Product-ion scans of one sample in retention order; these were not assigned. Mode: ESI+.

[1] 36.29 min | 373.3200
MZ: 111.0262; 112.0333; 128.9831; 129.9742; 131.0078; 146.9872; 147.9941; 148.9672; 241.1975; 242.1449; 243.1163; 259.1447; 260.1725; 261.1767; 355.2845
INTENSITY: 5; 3; 26; 19; 11; 18; 15; 13; 8; 20; 26; 18; 67; 100; 6

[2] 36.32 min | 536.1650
MZ: 91.0542; 117.0697; 149.0446; 167.0551; 221.0840; 223.0632; 225.0424; 239.0945; 281.0506; 299.0612; 326.9649; 341.0174; 344.9759; 359.0278; 415.0358; 500.2939
INTENSITY: 3; 10; 63; 21; 12; 8; 7; 7; 55; 100; 7; 6; 33; 14; 20; 3

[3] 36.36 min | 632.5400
MZ: 476.5266; 477.4726; 478.4682; 518.5007; 519.4927; 520.4877; 614.5652
INTENSITY: 7; 16; 10; 6; 49; 100; 3

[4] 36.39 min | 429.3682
MZ: 124.1238; 131.0641; 133.0652; 163.0253; 171.1376; 179.0755; 185.0705; 201.1940; 215.2545; 237.2049; 240.0677; 265.2718; 275.2046; 286.2641; 309.3841; 317.2076; 319.0898; 329.3294; 331.3412; 334.7964; 339.2450; 341.1582; 342.1793; 351.2622; 359.1478; 365.3501; 369.1374; 371.1906; 373.2249; 385.4722; 388.2722; 393.3976; 409.3679; 411.4260; 412.3522
INTENSITY: 5; 9; 4; 7; 15; 6; 6; 4; 9; 11; 5; 12; 5; 12; 7; 23; 20; 4; 7; 3; 3; 100; 12; 24; 5; 4; 23; 36; 4; 8; 9; 11; 11; 54; 16

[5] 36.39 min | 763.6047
MZ: 100.9916; 106.8923; 148.1283; 184.0732; 185.0766; 186.0777; 312.9254; 374.8686; 393.2985; 578.5229
INTENSITY: 4; 3; 3; 100; 21; 12; 3; 3; 8; 4

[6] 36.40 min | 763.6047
MZ: 393.3254; 394.2176; 577.6088; 578.6862; 745.6588
INTENSITY: 100; 3; 3; 21; 5

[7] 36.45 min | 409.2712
MZ: 109.1359; 123.0761; 125.1404; 137.1141; 139.0921; 165.1262; 193.0753; 238.2783; 251.3015; 293.2922; 295.2226; 297.2230; 303.1868; 307.2837; 308.3572; 309.2758; 320.3908; 335.3471; 349.3448; 351.3059; 352.4375; 353.3436; 363.3068; 365.1604; 367.3852; 373.4106; 390.4021; 391.3861; 392.3460
INTENSITY: 4; 18; 5; 5; 4; 8; 4; 7; 3; 3; 3; 4; 3; 3; 3; 3; 14; 4; 9; 7; 5; 31; 8; 3; 5; 12; 25; 100; 10

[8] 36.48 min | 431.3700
MZ: 91.0543; 98.9841; 105.0333; 109.1012; 117.0698; 123.1163; 149.0598; 181.1013; 208.9528; 210.9497; 237.1270; 298.2807; 312.2971; 318.9213; 320.9178; 343.0146; 361.0265; 375.2441; 388.2831; 413.0762
INTENSITY: 4; 100; 11; 4; 35; 4; 4; 3; 47; 20; 5; 3; 7; 3; 9; 5; 13; 9; 6; 12

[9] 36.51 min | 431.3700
MZ: 207.2164; 209.0616; 211.1660; 219.1955; 221.2033; 223.2372; 225.1502; 237.1732; 291.2891; 298.2241; 301.0554; 309.3405; 311.0740; 312.3311; 318.9633; 320.0180; 320.9352; 321.9572; 329.3479; 335.2887; 341.0952; 343.1565; 346.1121; 353.3506; 357.0987; 370.8209; 372.2877; 373.2576; 375.2719; 387.3198; 388.3710; 389.3751; 395.4010; 403.4674; 413.3067; 414.2892
INTENSITY: 7; 6; 7; 7; 6; 5; 6; 38; 7; 5; 5; 17; 17; 21; 63; 7; 100; 10; 7; 11; 5; 34; 6; 11; 9; 5; 6; 8; 44; 6; 19; 6; 11; 8; 87; 16

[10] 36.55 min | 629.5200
MZ: 364.2932; 431.3250; 461.3761; 475.4311; 476.4442; 487.4149; 517.4510; 518.4194; 543.5060; 599.6263; 611.4769; 612.4848
INTENSITY: 3; 21; 5; 8; 4; 8; 100; 14; 25; 4; 5; 4

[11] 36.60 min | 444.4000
MZ: 220.1320; 233.0208; 244.2379; 253.9922; 257.1590; 286.3360; 300.2847; 307.2503; 311.3431; 313.3011; 314.2975; 321.3848; 322.6608; 324.3191; 332.2790; 356.3850; 359.1129; 360.2012; 367.2184; 370.4035; 371.2881; 373.3898; 381.0768; 384.2958; 385.3160; 387.3621; 388.3294; 400.0909; 408.7072; 409.3462; 412.2989; 416.4097; 417.3527; 426.3933; 427.3204; 429.0664
INTENSITY: 7; 5; 5; 6; 6; 6; 5; 7; 9; 10; 6; 7; 6; 15; 5; 8; 19; 12; 8; 5; 10; 6; 9; 36; 19; 21; 24; 5; 6; 24; 6; 6; 6; 63; 100; 32

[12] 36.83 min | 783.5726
MZ: 95.0855; 98.9251; 120.9649; 146.9816; 166.8880; 184.0730; 230.0877; 347.9513; 356.3907; 368.7739; 371.9393; 386.9277; 452.2095; 463.9690; 468.1428; 486.0019; 577.5187; 577.5781; 578.5205; 600.5026; 723.2820; 764.6396
INTENSITY: 5; 4; 4; 100; 4; 36; 4; 4; 4; 4; 4; 4; 5; 5; 4; 4; 5; 4; 28; 18; 5; 4

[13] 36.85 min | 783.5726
MZ: 393.3247; 413.2704; 599.7103; 600.5640; 663.3973; 698.4915; 723.6224; 724.5802; 725.6094; 765.6371
INTENSITY: 33; 7; 4; 14; 3; 4; 11; 100; 7; 8

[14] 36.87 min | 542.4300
MZ: 123.0414; 283.3303; 284.3241; 300.3463; 301.3340; 340.3441; 341.3594; 342.3455; 368.4272; 422.3681; 457.3681; 495.3908; 499.2920; 507.4960; 524.5217; 525.4456
INTENSITY: 4; 4; 4; 3; 4; 59; 100; 84; 3; 3; 5; 3; 4; 10; 19; 22

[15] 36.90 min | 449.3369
MZ: 123.0854; 165.1282; 281.1264; 323.3636; 361.2187; 365.1953; 373.4300; 389.3907; 391.3240; 393.2771; 403.4731; 405.2150; 407.6592; 413.4016; 417.2331; 431.3692; 432.3439; 433.1988
INTENSITY: 5; 4; 4; 4; 3; 4; 5; 17; 16; 6; 7; 4; 3; 16; 4; 100; 7; 4

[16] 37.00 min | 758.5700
MZ: 184.0630; 281.0480; 281.9946; 341.0959; 355.1146; 364.2754; 415.1306; 429.1227; 503.1555; 504.2645; 617.7911; 699.9199; 740.3965
INTENSITY: 100; 41; 3; 8; 7; 3; 6; 28; 34; 9; 3; 4; 8

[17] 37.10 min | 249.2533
MZ: 118.1016; 132.0728; 231.1819
INTENSITY: 33; 100; 11

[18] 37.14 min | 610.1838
MZ: 149.0447; 167.0551; 221.0840; 239.0946; 266.9984; 281.0506; 285.0091; 299.0612; 344.9762; 355.0695; 400.9839; 415.0358; 418.9946
INTENSITY: 15; 5; 24; 17; 3; 12; 28; 21; 4; 100; 10; 11; 8

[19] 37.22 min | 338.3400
MZ: 95.1271; 109.1299; 127.0215; 156.1096; 254.1419; 256.2465; 279.3181; 282.2653; 292.1673; 296.3645; 302.3186; 303.2900; 320.2898; 321.2930
INTENSITY: 6; 4; 3; 3; 4; 100; 3; 34; 3; 7; 11; 7; 85; 24

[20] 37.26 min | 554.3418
MZ: 117.0669; 129.0415; 207.1282; 221.1416; 233.1621; 235.1638; 311.2931; 325.2182; 441.3804; 469.3643; 519.3285; 535.5238; 536.4954; 537.4227
INTENSITY: 5; 4; 100; 18; 3; 3; 10; 10; 10; 4; 52; 5; 15; 15

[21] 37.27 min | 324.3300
MZ: 86.1100; 95.1039; 109.1072; 123.1292; 169.1618; 170.1821; 198.2532; 219.2591; 238.2730; 240.2451; 246.2472; 254.3117; 268.2941; 282.3532; 283.2045; 288.3070; 289.2555; 289.9021; 306.2015; 307.3351
INTENSITY: 14; 3; 5; 5; 4; 5; 8; 4; 5; 31; 3; 15; 27; 100; 5; 5; 27; 7; 43; 93

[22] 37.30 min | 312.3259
MZ: 123.0145; 125.8565; 129.1282; 137.0312; 182.1871; 192.1714; 198.1695; 208.9632; 211.1854; 214.1328; 227.1148; 230.2115; 234.2830; 240.2960; 251.1030; 252.2276; 253.2138; 254.1900; 255.3107; 266.3094; 267.1387; 268.2354; 270.8187; 284.2697; 294.2775; 295.1675; 296.3372
INTENSITY: 4; 4; 4; 4; 4; 3; 4; 3; 4; 4; 6; 4; 9; 11; 4; 3; 9; 4; 7; 6; 3; 11; 8; 5; 100; 19; 3

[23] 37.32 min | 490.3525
MZ: 151.1662; 329.0686; 434.3144; 446.2436; 455.3295; 471.7470; 472.4501; 473.3305
INTENSITY: 8; 16; 4; 3; 21; 6; 23; 100

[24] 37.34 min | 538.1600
MZ: 117.0693; 149.0446; 150.0430; 151.0414; 167.0550; 169.0519; 221.0833; 223.0639; 225.0570; 239.0942; 241.0912; 281.0507; 282.0508; 283.0477; 299.0609; 300.0619; 301.0582; 343.0145; 344.9774; 346.9741; 359.0289; 360.0280; 361.0250; 415.0354; 416.0361; 417.0339; 505.1044
INTENSITY: 6; 56; 4; 16; 17; 6; 8; 11; 3; 8; 3; 40; 17; 47; 76; 33; 96; 8; 5; 12; 7; 6; 16; 14; 14; 100; 20

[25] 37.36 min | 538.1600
MZ: 281.0474; 282.0493; 283.0443; 505.1336; 519.5869; 521.1274
INTENSITY: 7; 4; 10; 36; 3; 100

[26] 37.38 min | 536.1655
MZ: 117.0698; 149.0446; 167.0551; 221.0838; 223.0630; 225.0428; 239.0945; 281.0506; 299.0612; 326.9654; 341.0166; 344.9761; 359.0280; 415.0357
INTENSITY: 5; 50; 16; 9; 11; 3; 7; 54; 100; 4; 7; 20; 15; 46

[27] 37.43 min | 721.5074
MZ: 103.9335; 106.8895; 135.0090; 146.9824; 184.0729; 185.0773; 248.1655; 279.9166; 351.7078; 437.2029
INTENSITY: 3; 4; 4; 5; 100; 10; 4; 3; 3; 4

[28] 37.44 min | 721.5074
MZ: 184.0915; 185.1796; 285.1589; 365.3386; 437.4598; 465.3963; 487.4886; 508.1306; 515.5481; 521.4374; 529.5469; 531.6029; 547.4749; 571.6996; 577.5684; 597.5477; 600.5308; 605.3759; 606.6273; 609.6988; 620.5001; 623.6757; 636.5148; 637.4547; 659.1434; 661.3066; 663.4698; 672.6239; 676.5018; 677.5532; 679.6373; 685.4946; 701.6199; 702.4623; 703.4672; 704.3959
INTENSITY: 31; 10; 9; 14; 13; 16; 11; 22; 12; 36; 11; 11; 11; 24; 10; 78; 10; 15; 44; 13; 12; 38; 22; 20; 23; 65; 26; 13; 9; 25; 12; 22; 11; 10; 100; 39

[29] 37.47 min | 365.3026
MZ: 109.1371; 111.1015; 123.0564; 125.1131; 137.0965; 141.1693; 151.1642; 165.1854; 179.1754; 193.2263; 207.2401; 211.1779; 221.0733; 225.2051; 239.1595; 249.2982; 253.2370; 263.2865; 281.2172; 289.2829; 305.2334; 309.3542; 319.3821; 321.2183; 323.3225; 329.3117; 346.7404; 347.3832; 348.3087; 365.3067
INTENSITY: 6; 3; 7; 4; 5; 3; 6; 7; 6; 5; 3; 6; 4; 3; 10; 4; 5; 6; 5; 6; 7; 10; 7; 5; 6; 21; 9; 100; 7; 22

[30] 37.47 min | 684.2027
MZ: 149.0446; 167.0551; 221.0839; 223.0635; 225.0425; 239.0945; 266.9997; 281.0501; 285.0091; 299.0608; 324.9862; 341.0171; 342.9965; 355.0693; 359.0278; 400.9842; 418.9948; 429.0870; 552.6038
INTENSITY: 42; 16; 28; 6; 36; 21; 3; 11; 35; 20; 5; 42; 4; 30; 100; 11; 9; 6; 4

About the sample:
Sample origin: Homo sapiens
Mass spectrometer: LTQ Orbitrap Velos
Study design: Lipidomics of primary human airway epithelial cells infected with recombinant icMERS-CoV or mock-treated, sampled over a 0 to 48 h time course. The design compares infected with time-matched mock cells to define the host lipid response.
Extract: MPLEx chloroform/methanol, lipid phase
Method: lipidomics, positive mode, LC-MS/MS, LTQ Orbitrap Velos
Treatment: mock infection
Material: primary human airway epithelial cells
Time: 48 h
Dataset: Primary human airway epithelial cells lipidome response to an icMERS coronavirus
